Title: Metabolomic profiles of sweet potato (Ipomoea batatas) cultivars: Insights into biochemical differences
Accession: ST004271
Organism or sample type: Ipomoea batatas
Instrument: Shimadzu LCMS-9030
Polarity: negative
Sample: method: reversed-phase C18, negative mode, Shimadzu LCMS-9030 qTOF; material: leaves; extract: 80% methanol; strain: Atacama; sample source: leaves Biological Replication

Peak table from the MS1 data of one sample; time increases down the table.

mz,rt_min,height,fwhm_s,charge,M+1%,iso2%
897.2082,3.70,3.2e3,8,-,-,-
626.0090,3.70,2.5e3,4,-,-,-
239.0925,3.70,2.5e3,4,-,-,-
739.1886,3.70,2.5e3,3,-,-,-
900.2296,3.70,2.5e3,9,-,-,-
876.2236,3.70,2.2e3,4,1,47,-
817.1816,3.70,2.0e3,9,1,61,-
937.2263,3.70,1.5e3,4,-,-,-
303.0908,3.70,1.4e3,6,-,-,-
372.0810,3.70,1.3e3,5,-,-,-
933.2314,3.70,2.2e3,5,-,-,-
619.1694,3.70,1.7e3,3,-,-,-
536.1072,3.70,1.5e3,4,2,50,-
556.1319,3.70,1.4e3,5,-,-,-
626.6657,3.70,1.4e3,4,3,94,-
626.7241,3.70,1.1e3,4,-,-,-
365.1819,3.70,1.1e3,5,-,-,-
469.1384,3.71,2.2e3,4,-,-,-
676.1476,3.71,2.0e3,6,-,-,-
386.1183,3.71,1.7e3,4,-,-,-
369.1137,3.71,1.6e3,5,-,-,-
353.0515,3.71,1.6e3,5,-,-,-
626.8128,3.71,1.4e3,2,-,-,-
717.1446,3.71,1.2e3,3,-,-,-
998.2226,3.71,4.0e3,4,-,-,-
997.2486,3.71,3.4e3,3,-,-,-
897.1737,3.71,2.0e3,2,-,-,-
929.2374,3.71,1.4e3,3,-,-,-
625.8892,3.71,1.4e3,3,-,-,-
281.1394,3.71,1.4e3,4,-,-,-
623.1259,3.71,1.0e3,3,-,-,-
203.0924,3.71,4.2e3,4,-,-,-
991.2046,3.71,2.5e3,4,1,57,-
548.1352,3.71,1.9e3,2,-,-,-
407.1092,3.71,1.5e3,6,-,-,-
786.1629,3.71,1.1e3,7,-,-,-
943.2161,3.71,1.1e3,5,-,-,-
934.2328,3.71,1.0e3,5,-,-,-
931.2253,3.72,2.1e3,4,1,68,-
865.1894,3.72,2.1e3,8,-,-,-
